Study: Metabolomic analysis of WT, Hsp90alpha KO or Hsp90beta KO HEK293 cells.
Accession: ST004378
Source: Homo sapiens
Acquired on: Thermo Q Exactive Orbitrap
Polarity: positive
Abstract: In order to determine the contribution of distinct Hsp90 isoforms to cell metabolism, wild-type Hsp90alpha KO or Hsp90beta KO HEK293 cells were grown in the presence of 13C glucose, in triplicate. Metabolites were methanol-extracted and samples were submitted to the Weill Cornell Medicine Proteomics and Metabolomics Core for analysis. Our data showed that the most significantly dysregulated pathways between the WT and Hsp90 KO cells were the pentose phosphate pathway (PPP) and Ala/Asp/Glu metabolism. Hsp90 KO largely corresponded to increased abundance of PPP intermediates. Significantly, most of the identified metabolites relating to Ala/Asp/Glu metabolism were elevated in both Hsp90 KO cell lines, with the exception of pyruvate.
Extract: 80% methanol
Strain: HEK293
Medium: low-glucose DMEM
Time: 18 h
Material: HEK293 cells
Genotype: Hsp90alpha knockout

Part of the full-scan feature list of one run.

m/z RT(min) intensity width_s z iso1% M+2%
199.180 13.06 4.1e4 120 - - -
71.727 13.06 3.9e4 32 - - -
147.055 13.06 3.1e4 53 - - -
610.183 13.06 2.9e4 28 - - -
226.048 13.08 3.9e4 19 - - -
138.103 13.08 3.0e4 299 - - -
528.039 13.10 9.7e4 18 - - -
218.984 13.10 8.2e4 22 - - -
202.122 13.10 4.9e4 326 - - -
366.096 13.10 3.4e4 16 - - -
260.011 13.12 8.9e4 21 - - -
369.082 13.12 6.6e4 18 - - -
531.050 13.12 5.9e4 21 1 35 -
155.118 13.12 4.5e4 83 - - -
242.053 13.12 3.6e4 22 - - -
263.028 13.12 3.3e4 26 - - -
633.019 13.12 3.3e4 18 - - -
553.061 13.12 3.2e4 19 - - -
586.976 13.14 3.0e5 16 - - -
593.119 13.14 1.8e5 17 - - -
594.122 13.14 1.5e5 17 - - -
284.083 13.14 1.5e5 15 - - -
126.998 13.14 1.3e5 18 - - -
199.039 13.14 1.1e5 19 - - -
324.139 13.14 9.9e4 15 - - -
531.969 13.14 9.7e4 18 - - -
589.993 13.14 9.4e4 16 - - -
591.993 13.14 8.6e4 15 - - -
631.020 13.14 8.1e4 15 - - -
214.091 13.14 7.7e4 36 - - -
628.002 13.14 7.4e4 15 - - -
538.083 13.14 7.1e4 15 - - -
575.012 13.14 5.9e4 16 - - -
578.016 13.14 5.8e4 16 - - -
373.321 13.14 5.7e4 320 - - -
632.965 13.14 5.5e4 22 - - -
646.997 13.14 5.0e4 13 - - -
392.287 13.14 5.0e4 319 - - -
516.028 13.14 4.8e4 16 - - -
548.001 13.14 4.5e4 16 - - -
684.953 13.14 4.2e4 24 - - -
532.980 13.14 4.1e4 19 - - -
573.082 13.14 4.0e4 19 - - -
240.065 13.14 3.6e4 17 - - -
97.028 13.14 3.3e4 10 - - -
126.379 13.14 3.1e4 10 - - -
589.105 13.16 2.6e5 17 - - -
140.002 13.16 2.5e5 21 - - -
584.088 13.16 2.1e5 17 1 25 -
206.077 13.16 1.9e5 24 - - -
627.948 13.16 1.9e5 24 1 28 21
200.023 13.16 1.8e5 19 - - -
527.035 13.16 1.4e5 21 - - -
534.986 13.16 1.3e5 15 1 37 -
267.057 13.16 1.1e5 16 - - -
574.009 13.16 9.6e4 16 - - -
586.095 13.16 6.9e4 15 - - -
185.021 13.16 6.2e4 17 - - -
279.005 13.16 5.8e4 22 - - -
552.016 13.16 4.9e4 13 - - -
133.059 13.16 4.5e4 13 - - -
589.009 13.16 4.1e4 19 - - -
172.169 13.16 3.5e4 323 - - -
98.975 13.16 3.3e4 16 - - -
208.075 13.16 2.9e4 22 - - -
127.623 13.16 2.9e4 19 - - -
165.051 13.18 3.6e5 26 1 11 19
304.134 13.18 6.9e4 11 - - -
545.947 13.18 6.3e4 13 - - -
529.043 13.18 4.9e4 22 - - -
507.942 13.18 2.9e4 18 - - -
530.046 13.20 4.0e5 21 - - -
592.115 13.20 2.3e5 17 - - -
526.033 13.20 1.9e5 19 - - -
546.999 13.20 1.6e5 18 - - -
278.063 13.20 8.1e4 23 - - -
231.036 13.20 6.5e4 16 - - -
578.099 13.20 5.2e4 17 - - -
180.044 13.20 5.0e4 16 - - -
179.128 13.20 4.4e4 41 - - -
321.129 13.20 4.0e4 12 - - -
515.025 13.22 3.2e5 19 - - -
576.016 13.22 2.9e5 18 1 31 -
357.249 13.22 2.0e5 26 1 19 -
182.032 13.22 1.4e5 22 - - -
530.971 13.22 1.4e5 15 - - -
587.098 13.22 1.1e5 17 1 57 -
252.110 13.22 9.5e4 38 - - -
774.052 13.22 5.0e4 17 - - -
587.979 13.22 4.1e4 17 - - -
329.159 13.22 3.3e4 96 - - -
671.059 13.22 2.9e4 13 - - -
158.012 13.22 2.9e4 18 - - -
261.037 13.24 1.3e5 29 - - -
643.926 13.24 6.4e4 24 - - -
139.018 13.24 5.1e4 23 - - -
137.059 13.24 5.1e4 24 - - -
343.234 13.24 4.7e4 24 - - -
337.090 13.26 5.2e4 21 - - -
758.221 13.26 3.0e4 123 - - -
490.126 13.31 2.9e4 15 - - -
335.634 13.33 3.1e4 23 - - -
535.003 13.35 1.0e5 26 - - -
917.021 13.37 1.5e5 17 1 30 24
195.977 13.37 7.1e4 15 - - -
364.102 13.37 4.7e4 18 - - -
160.034 13.37 3.0e4 298 - - -
744.082 13.39 3.6e5 16 1 26 -
426.049 13.39 1.7e5 20 - - -
912.005 13.39 1.4e5 15 1 28 38
749.099 13.39 6.5e4 16 - - -
97.028 13.39 3.3e4 12 - - -
425.046 13.41 3.3e5 17 - - -
409.022 13.41 9.1e4 23 - - -
259.190 13.41 5.3e4 336 - - -
248.097 13.41 4.3e4 42 - - -
939.001 13.41 3.8e4 14 - - -
933.984 13.41 3.6e4 15 - - -
408.019 13.43 1.7e5 27 - - -
430.001 13.43 3.1e4 15 - - -
502.986 13.45 4.7e4 16 - - -
814.027 13.45 3.4e4 5 - - -
426.991 13.47 1.7e5 17 1 11 26
432.008 13.47 1.2e5 17 - - -
831.054 13.47 3.3e4 9 - - -
177.051 13.49 1.2e5 12 - - -
645.131 13.49 4.8e4 19 - - -
746.088 13.49 3.6e4 16 1 56 -
134.045 13.51 9.2e4 14 - - -
199.032 13.53 3.2e4 10 - - -
310.123 13.53 3.0e4 20 - - -
362.062 13.57 5.9e4 19 - - -
351.150 13.59 1.5e5 15 1 15 -
263.087 13.59 8.5e4 14 - - -
176.037 13.59 3.5e4 16 - - -
293.064 13.59 2.8e4 28 - - -
179.048 13.62 1.0e5 16 - - -
243.158 13.64 2.3e5 23 - - -
274.014 13.64 6.1e4 18 - - -
348.140 13.64 5.3e4 17 - - -
407.035 13.68 1.0e5 16 - - -
485.308 13.68 3.4e4 15 - - -
277.024 13.70 1.6e5 19 - - -
273.999 13.70 7.2e4 16 - - -
431.024 13.70 4.4e4 21 - - -
328.019 13.70 4.3e4 20 - - -
390.348 13.70 3.3e4 141 - - -
192.050 13.72 6.7e4 14 - - -
112.050 13.72 6.1e4 44 - - -
243.659 13.72 5.9e4 24 - - -
408.038 13.72 5.7e4 18 - - -
313.991 13.72 4.3e4 21 - - -
153.287 13.72 3.6e4 14 - - -
315.186 13.72 3.3e4 32 - - -
904.160 13.72 3.2e4 16 - - -
156.077 13.74 3.4e5 50 1 7 -
426.007 13.74 1.0e5 23 - - -
191.139 13.74 3.5e4 14 - - -
651.112 13.74 3.2e4 23 - - -
968.725 13.74 2.9e4 6 - - -
711.135 13.76 3.3e4 18 - - -
306.093 13.76 3.2e4 14 - - -
733.116 13.76 3.0e4 16 - - -
458.703 13.78 4.9e4 15 2 43 -
102.124 13.78 3.8e4 30 - - -
291.532 13.78 3.0e4 20 - - -
512.165 13.80 4.3e4 13 - - -
184.060 13.82 4.0e4 25 - - -
802.162 13.82 3.2e4 14 - - -
395.086 13.85 6.6e4 16 - - -
657.122 13.87 5.2e4 25 - - -
308.038 13.87 4.2e4 13 - - -
207.037 13.87 2.9e4 11 - - -
270.058 13.89 1.1e5 16 - - -
190.010 13.89 8.6e4 14 - - -
187.000 13.89 4.5e4 13 - - -
467.997 13.91 1.8e5 16 - - -
211.992 13.91 6.3e4 13 - - -
330.096 13.91 4.0e4 13 - - -
156.065 13.91 3.4e4 50 - - -
416.872 13.93 3.3e4 34 - - -
238.038 13.95 1.9e5 13 - - -
172.060 13.95 2.9e4 15 - - -
596.110 13.97 5.6e4 15 - - -
470.003 13.97 3.0e4 13 - - -
299.085 13.99 7.8e4 16 - - -
206.055 13.99 4.8e4 33 - - -
241.082 13.99 4.6e4 11 - - -
917.249 13.99 4.1e4 9 - - -
473.014 13.99 3.8e4 16 - - -
595.106 13.99 3.8e4 16 - - -
834.075 13.99 3.2e4 14 - - -
424.156 13.99 3.1e4 9 - - -
259.092 14.01 1.7e5 11 - - -
447.039 14.01 1.4e5 15 - - -
343.053 14.01 1.3e5 14 - - -
287.087 14.01 1.2e5 13 - - -
581.193 14.01 1.2e5 9 1 29 -
626.215 14.01 9.2e4 10 1 27 -
590.089 14.01 7.9e4 15 - - -
